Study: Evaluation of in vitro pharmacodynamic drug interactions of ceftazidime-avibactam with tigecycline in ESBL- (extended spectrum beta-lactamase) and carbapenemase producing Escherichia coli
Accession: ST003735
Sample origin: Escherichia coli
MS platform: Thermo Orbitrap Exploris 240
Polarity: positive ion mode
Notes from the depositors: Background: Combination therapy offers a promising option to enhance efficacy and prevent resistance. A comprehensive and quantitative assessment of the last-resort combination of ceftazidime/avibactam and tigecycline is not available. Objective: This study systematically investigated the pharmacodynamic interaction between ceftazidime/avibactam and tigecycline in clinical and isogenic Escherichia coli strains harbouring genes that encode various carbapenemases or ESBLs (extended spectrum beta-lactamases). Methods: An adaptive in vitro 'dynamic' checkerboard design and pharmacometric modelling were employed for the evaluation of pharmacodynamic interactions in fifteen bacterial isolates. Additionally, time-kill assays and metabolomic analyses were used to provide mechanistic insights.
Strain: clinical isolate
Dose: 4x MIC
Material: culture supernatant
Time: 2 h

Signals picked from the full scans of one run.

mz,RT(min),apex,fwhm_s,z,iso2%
168.049,9.46,6.8e5,9,-,-
487.239,9.46,6.0e5,12,1,-
811.393,9.46,5.0e5,10,1,-
304.150,9.48,1.4e6,9,1,-
198.123,9.48,6.9e5,10,-,-
279.145,9.51,5.5e6,11,1,-
174.095,9.51,4.1e6,7,1,-
345.176,9.51,2.3e6,9,1,-
90.055,9.52,4.8e6,17,-,-
183.113,9.52,1.4e6,6,-,-
269.110,9.52,6.7e5,5,-,-
261.090,9.54,5.7e6,5,1,6
553.800,9.54,1.9e6,21,-,-
440.225,9.54,1.8e6,7,1,26
475.239,9.54,1.7e6,13,-,-
431.213,9.54,1.7e6,15,1,-
368.192,9.54,9.6e5,5,-,-
222.076,9.54,7.5e5,5,-,-
274.176,9.54,6.2e5,6,-,-
375.169,9.54,5.5e5,8,1,-
506.296,9.55,1.0e6,15,1,-
642.308,9.55,9.9e5,7,1,-
444.245,9.55,5.3e5,7,-,-
150.058,9.57,3.8e6,7,-,-
449.214,9.57,3.1e6,7,1,-
301.082,9.57,1.0e6,11,-,-
122.078,9.57,8.8e5,11,-,-
315.177,9.57,8.6e5,7,-,-
465.201,9.59,3.4e6,9,1,3
558.287,9.59,2.5e6,9,1,-
180.086,9.59,2.3e6,6,-,-
373.255,9.59,2.1e6,10,1,-
487.203,9.59,8.9e5,6,1,-
495.255,9.59,7.9e5,13,-,-
244.129,9.60,4.3e6,8,1,-
302.182,9.60,2.1e6,9,1,-
189.123,9.60,1.8e6,44,-,-
362.192,9.60,1.3e6,9,1,-
459.244,9.60,8.0e5,10,1,-
276.155,9.60,5.3e5,9,-,-
150.058,9.62,3.9e6,16,-,-
652.293,9.62,5.4e5,7,1,-
736.361,9.63,2.7e6,15,1,11
303.129,9.63,7.2e5,9,1,-
354.078,9.63,6.0e5,8,-,-
104.053,9.63,5.8e5,4,-,-
253.093,9.63,5.6e5,9,-,-
265.085,9.65,1.1e6,7,1,-
543.276,9.65,8.1e5,10,-,-
721.313,9.65,6.8e5,10,1,-
350.138,9.65,5.7e5,11,1,-
293.113,9.65,5.3e5,14,-,-
417.234,9.65,5.1e5,7,-,-
758.342,9.65,5.0e5,14,-,-
355.197,9.66,2.0e6,11,1,-
656.323,9.66,7.0e5,9,1,-
387.187,9.66,6.1e5,7,-,-
193.131,9.68,2.3e6,6,-,-
239.102,9.68,2.1e6,7,1,-
488.234,9.68,1.1e6,7,-,-
416.213,9.68,9.9e5,10,-,-
289.150,9.68,9.5e5,10,-,-
390.187,9.68,7.7e5,9,-,-
380.148,9.68,5.2e5,9,-,-
403.218,9.68,5.2e5,10,-,-
74.060,9.69,2.4e6,10,-,-
536.237,9.69,5.9e5,5,-,-
227.139,9.71,6.5e5,17,-,-
205.118,9.73,4.1e6,10,1,-
318.165,9.73,3.2e6,10,1,-
244.165,9.73,2.3e6,13,-,-
501.314,9.73,1.1e6,7,1,-
575.302,9.73,1.0e6,5,-,-
416.286,9.73,5.3e5,10,-,-
76.039,9.74,5.6e6,3,-,-
241.118,9.74,1.3e6,7,-,-
259.142,9.74,9.8e5,8,-,-
272.171,9.74,7.2e5,7,-,-
228.417,9.74,5.1e5,24,-,-
86.096,9.76,6.3e6,4,-,-
203.114,9.76,1.8e6,7,1,-
267.108,9.76,1.4e6,7,1,23
340.187,9.76,1.4e6,9,1,-
560.303,9.76,6.1e5,6,-,-
576.286,9.76,5.4e5,11,1,-
287.171,9.77,4.4e6,11,1,-
511.250,9.77,3.4e6,33,1,5
328.198,9.77,2.0e6,7,1,-
206.102,9.77,1.2e6,8,1,-
554.302,9.77,1.2e6,21,-,-
301.150,9.77,7.3e5,10,-,-
342.166,9.77,5.1e5,12,-,-
331.172,9.79,1.9e6,7,1,-
430.193,9.79,5.8e5,8,1,-
683.334,9.79,5.8e5,9,1,-
853.410,9.79,5.0e5,6,2,-
70.065,9.80,5.2e6,31,-,-
288.203,9.80,4.4e6,7,1,-
357.188,9.80,2.4e6,7,1,-
120.081,9.80,1.8e6,49,-,-
311.135,9.80,1.1e6,7,-,-
427.182,9.80,9.1e5,7,-,-
269.151,9.80,9.0e5,7,-,-
243.145,9.80,8.4e5,15,-,-
192.086,9.80,6.7e5,20,-,-
122.078,9.80,5.4e5,13,-,-
630.308,9.80,5.2e5,8,-,-
246.145,9.82,2.6e6,10,1,-
203.102,9.82,2.4e6,9,1,-
303.166,9.82,1.6e6,8,1,-
536.318,9.82,1.2e6,10,1,-
598.318,9.82,1.1e6,9,1,-
626.313,9.82,1.1e6,14,-,-
193.630,9.82,5.9e5,7,-,-
304.150,9.83,1.3e6,7,1,-
617.361,9.83,7.6e5,9,1,-
120.065,9.85,6.4e6,17,-,-
261.144,9.85,1.7e6,9,-,-
217.118,9.85,6.2e5,9,-,-
118.086,9.87,5.4e6,8,1,-
90.055,9.87,4.1e6,6,-,-
465.201,9.87,2.2e6,9,1,-
387.263,9.87,1.4e6,4,-,-
129.066,9.87,6.2e5,7,-,-
616.292,9.88,1.7e6,8,1,-
286.139,9.88,5.8e5,5,-,-
265.085,9.90,3.9e6,7,1,4
161.092,9.90,3.4e6,10,-,-
274.140,9.90,9.2e5,10,-,-
473.187,9.90,8.3e5,12,1,-
275.123,9.90,7.7e5,11,-,-
459.245,9.90,7.2e5,8,-,-
410.192,9.90,7.0e5,8,1,-
173.128,9.90,5.9e5,11,-,-
186.124,9.91,4.2e6,5,2,-
298.187,9.91,3.0e6,12,-,-
274.176,9.91,1.8e6,17,1,-
370.158,9.91,1.2e6,9,1,-
287.135,9.91,6.6e5,11,-,-
201.123,9.91,5.8e5,12,-,-
233.113,9.93,3.7e6,10,1,-
376.171,9.93,3.2e6,7,1,-
287.148,9.93,1.5e6,7,1,-
175.107,9.93,1.0e6,13,-,-
325.150,9.93,5.7e5,7,-,-
104.070,9.94,4.6e6,5,-,-
390.187,9.94,2.8e6,8,1,-
483.256,9.94,2.1e6,8,1,-
437.250,9.94,1.3e6,7,1,-
274.187,9.94,8.4e5,9,-,-
90.055,9.96,3.9e6,15,-,-
468.208,9.96,1.8e6,8,1,-
74.060,9.97,2.1e6,25,-,-
408.176,9.97,2.0e6,8,-,-
269.151,9.97,1.2e6,11,-,-
423.260,9.99,5.4e6,14,1,4
150.058,9.99,3.8e6,15,-,-
251.150,9.99,3.1e6,42,-,-
269.151,9.99,1.3e6,15,-,-
488.307,9.99,7.9e5,9,1,-
260.197,10.01,9.1e5,23,1,-
533.232,10.01,5.9e5,22,-,-
118.086,10.02,5.1e6,12,-,-
170.092,10.02,1.7e6,13,-,-
284.171,10.02,1.6e6,9,1,12
258.156,10.04,1.0e6,7,1,-
674.407,10.04,5.0e5,7,1,-
72.081,10.05,5.1e6,38,1,-
493.250,10.05,4.3e6,5,1,5
269.110,10.05,2.4e6,9,1,-
446.297,10.05,2.3e6,12,1,-
248.126,10.05,1.2e6,8,-,-
72.079,10.05,1.0e6,9,-,-
515.232,10.05,6.0e5,7,1,-
285.084,10.05,5.2e5,9,-,-
473.224,10.05,5.0e5,10,1,-
148.060,10.07,2.6e6,9,-,-
580.281,10.07,1.1e6,5,1,73
229.118,10.07,9.1e5,10,-,-
130.050,10.07,7.3e5,16,-,-
624.297,10.07,6.3e5,13,1,-
334.160,10.08,4.0e6,7,1,-
537.218,10.08,5.3e5,6,-,-
269.113,10.10,3.0e6,6,1,-
475.239,10.10,2.3e6,16,1,-
190.118,10.10,2.0e6,7,1,-
291.097,10.11,3.5e6,7,1,-
244.165,10.11,8.8e5,10,-,-
458.297,10.11,6.5e5,7,-,-
256.142,10.11,5.4e5,12,-,-
133.061,10.11,5.4e5,7,-,-
150.058,10.13,3.5e6,7,-,-
414.209,10.13,8.9e5,8,1,-
167.089,10.14,7.7e5,106,-,-
304.150,10.14,5.9e5,10,-,-
751.372,10.16,1.2e6,9,1,13
388.135,10.16,6.7e5,7,-,-
398.169,10.16,5.6e5,7,-,-
179.128,10.17,2.2e6,7,2,-
60.044,10.17,6.4e5,8,-,-
191.102,10.19,2.7e6,9,1,-
587.260,10.19,1.8e6,9,1,-
106.050,10.19,1.5e6,7,-,-
410.155,10.19,7.3e5,6,1,-
358.246,10.19,7.0e5,8,-,-
110.057,10.19,6.6e5,7,-,-
270.181,10.21,3.4e6,12,1,-
457.240,10.21,1.5e6,11,1,-
561.798,10.21,9.7e5,11,2,-
216.086,10.21,7.2e5,8,-,-
72.081,10.22,4.1e6,27,-,-
104.070,10.22,3.8e6,12,-,-
345.249,10.22,1.6e6,11,1,-
568.272,10.24,3.6e6,16,1,6
90.055,10.24,3.3e6,13,-,-
513.313,10.24,5.1e5,9,-,-
118.086,10.25,5.3e6,6,-,-
291.142,10.25,1.7e6,18,1,-
269.168,10.25,1.5e6,14,-,-
346.054,10.25,9.0e5,6,1,-
354.213,10.25,5.7e5,9,-,-
307.116,10.25,5.4e5,7,-,-
608.266,10.25,5.2e5,6,-,-
390.187,10.27,2.1e6,7,1,-
484.203,10.27,5.7e5,8,-,-
272.135,10.28,3.4e6,7,1,-
110.071,10.28,5.5e5,16,-,-
156.077,10.30,3.0e6,16,1,5
555.228,10.30,1.2e6,6,1,-
331.161,10.30,7.5e5,9,-,-
412.184,10.30,6.9e5,12,-,-
270.158,10.31,2.6e6,15,1,-
70.064,10.31,1.4e6,9,-,-
537.266,10.31,7.2e5,8,1,-
568.260,10.31,7.1e5,6,-,-
329.181,10.31,5.1e5,16,-,-
516.313,10.33,1.3e6,9,1,-
502.250,10.34,2.8e6,6,1,-
489.218,10.34,1.7e6,6,1,-
246.110,10.34,1.5e6,7,-,-
515.281,10.34,1.4e6,7,1,-
133.032,10.34,1.1e6,109,-,-
591.297,10.34,1.0e6,6,-,-
61.279,10.34,5.0e5,7,-,-
578.266,10.36,1.9e6,6,1,-
120.081,10.36,1.9e6,21,-,-
267.095,10.36,1.3e6,10,1,-
356.142,10.36,6.7e5,7,-,-
343.172,10.36,6.2e5,10,-,-
403.218,10.36,5.6e5,11,-,-
150.058,10.37,3.9e6,12,-,-
755.355,10.37,1.1e6,9,1,-
536.307,10.37,9.0e5,8,1,-
237.963,10.37,5.7e5,6,-,-
112.087,10.37,5.5e5,23,-,-
420.185,10.37,5.1e5,9,-,-
475.239,10.39,1.4e6,7,1,-
256.165,10.41,2.6e6,7,1,-
318.165,10.41,1.0e6,6,1,-
409.255,10.41,6.8e5,9,1,-
276.107,10.42,2.8e6,6,1,-
525.339,10.42,2.1e6,28,1,7
227.655,10.42,1.2e6,13,2,-
604.281,10.42,7.9e5,13,1,-
199.082,10.42,6.2e5,6,-,-
428.210,10.42,6.1e5,8,2,-
361.171,10.42,5.4e5,7,-,-
120.065,10.44,4.0e6,158,-,-
586.282,10.44,2.8e6,10,1,-
323.184,10.44,1.5e6,7,-,-
428.286,10.44,1.0e6,15,-,-
517.286,10.44,6.5e5,6,1,-
695.345,10.44,5.4e5,12,1,-
365.218,10.44,5.2e5,9,-,-
244.129,10.45,4.0e6,7,1,-
258.156,10.45,1.4e6,7,1,-
460.233,10.45,7.6e5,9,-,-
411.235,10.45,7.0e5,9,2,-
290.123,10.45,5.5e5,13,1,-
168.077,10.48,4.5e6,8,1,-
372.187,10.48,1.2e6,8,1,-
430.193,10.48,5.7e5,10,-,-
608.264,10.48,5.4e5,9,-,-
384.187,10.50,3.1e6,9,1,-
229.129,10.50,2.1e6,7,1,-
244.165,10.50,1.1e6,8,1,-
485.235,10.50,7.1e5,14,-,-
506.224,10.50,6.1e5,8,1,-
288.166,10.50,5.0e5,16,-,-
118.086,10.51,5.4e6,18,-,-
467.261,10.51,1.4e6,8,1,-
520.276,10.51,9.1e5,18,-,-
387.198,10.51,6.2e5,6,-,-
90.055,10.53,4.2e6,17,-,-
227.102,10.53,2.4e6,17,1,-
293.113,10.53,1.4e6,6,1,-
74.060,10.53,1.4e6,6,-,-
230.150,10.53,1.1e6,9,1,-
230.113,10.54,7.8e5,7,-,-
275.135,10.54,5.8e5,6,-,-
147.076,10.56,3.3e6,14,1,-
221.113,10.56,3.0e6,9,1,-
237.090,10.56,1.6e6,19,1,-
458.297,10.56,7.2e5,10,1,-
346.160,10.56,6.2e5,6,-,-
414.198,10.57,1.1e6,10,1,-
556.272,10.57,9.8e5,11,1,-
359.265,10.57,7.7e5,13,1,-
203.102,10.57,6.2e5,9,-,-
581.813,10.59,1.0e6,12,2,-
562.271,10.59,9.6e5,8,-,-
511.323,10.59,8.4e5,11,-,-
515.245,10.59,5.1e5,15,-,-
358.172,10.59,5.0e5,9,-,-
74.060,10.62,1.2e6,7,-,-
345.224,10.65,1.5e6,11,1,9
150.058,10.68,3.7e6,10,-,-
70.064,10.68,1.3e6,11,-,-
310.184,10.68,6.0e5,15,-,-
495.266,10.68,5.2e5,9,1,-
288.189,10.70,6.9e5,20,1,-
609.382,10.70,5.3e5,8,-,-
166.086,10.71,5.5e6,4,-,-
176.103,10.71,3.8e6,4,-,-
122.079,10.71,7.5e5,4,-,-
289.200,10.73,4.6e6,22,1,6
323.184,10.73,1.3e6,9,-,-
272.135,10.73,1.0e6,6,1,-
575.398,10.73,8.8e5,9,1,-
72.051,10.73,5.9e5,19,-,-
203.150,10.74,2.4e6,9,1,-
189.087,10.74,1.4e6,8,-,-
362.155,10.74,9.6e5,7,-,-
612.298,10.74,8.3e5,20,1,-
104.070,10.76,3.9e6,53,-,-
90.055,10.76,3.4e6,18,-,-
84.081,10.76,5.2e5,17,-,-
86.096,10.77,6.3e6,19,-,-
72.081,10.77,3.5e6,18,-,-
159.076,10.77,3.4e6,8,1,-
603.334,10.79,3.1e6,7,1,5
175.119,10.79,5.0e5,19,-,-
274.187,10.80,5.0e6,10,1,-
150.058,10.80,3.5e6,23,-,-
84.081,10.80,6.5e5,4,-,-
467.261,10.82,8.8e5,8,1,-
372.237,10.82,8.2e5,9,-,-
186.622,10.82,6.2e5,7,2,-
118.086,10.84,5.0e6,37,-,-
120.081,10.84,1.8e6,158,-,-
84.044,10.84,1.6e6,5,-,-
428.261,10.84,1.6e6,7,1,9
330.177,10.85,2.4e6,7,1,-
359.240,10.85,7.7e5,6,-,-
744.351,10.85,6.1e5,7,1,-
403.229,10.87,1.3e6,6,-,-
444.220,10.87,5.8e5,5,-,-
562.270,10.87,5.1e5,6,-,-
457.240,10.88,4.3e6,6,1,-
346.183,10.88,1.7e6,6,-,-
260.124,10.88,5.9e5,7,-,-
267.101,10.90,3.9e6,7,1,6
148.064,10.91,3.1e6,7,-,-
343.172,10.91,2.1e6,6,1,-
297.108,10.91,1.3e6,6,-,-
556.319,10.91,1.3e6,10,1,-
414.198,10.91,1.0e6,10,-,-
148.055,10.91,9.8e5,7,-,-
218.124,10.93,4.1e6,7,1,-
288.194,10.93,1.7e6,7,-,-
290.210,10.93,8.9e5,6,1,-
495.077,10.94,9.1e5,8,-,-
476.282,10.96,1.5e6,7,1,-
153.077,10.96,1.4e6,9,-,-
131.034,10.96,1.2e6,9,-,-
230.150,10.96,6.7e5,12,-,-
451.266,10.96,6.3e5,7,-,-
148.064,10.97,2.8e6,7,-,-
85.028,10.97,9.7e5,8,-,-
295.178,10.97,9.5e5,5,-,-
148.067,10.97,9.1e5,6,-,-
148.066,10.97,7.9e5,9,-,-
228.417,10.97,7.0e5,11,-,-
130.053,10.97,6.7e5,5,-,-
260.253,10.97,5.3e5,8,-,-
277.154,10.97,5.0e5,7,-,-
129.102,10.99,2.1e6,6,-,-
244.129,10.99,1.3e6,6,-,-
84.081,10.99,1.2e6,8,-,-
282.178,10.99,8.4e5,6,-,-
243.170,11.01,5.0e6,6,1,-
261.194,11.01,3.7e6,5,-,-
519.386,11.01,1.6e6,4,1,-
84.079,11.01,1.6e6,6,-,-
84.080,11.01,8.4e5,5,-,-
65.050,11.01,7.7e5,6,-,-
502.297,11.02,9.4e5,8,1,-
177.087,11.04,2.3e6,6,-,-
376.171,11.04,1.5e6,9,-,-
456.208,11.04,1.3e6,10,1,-
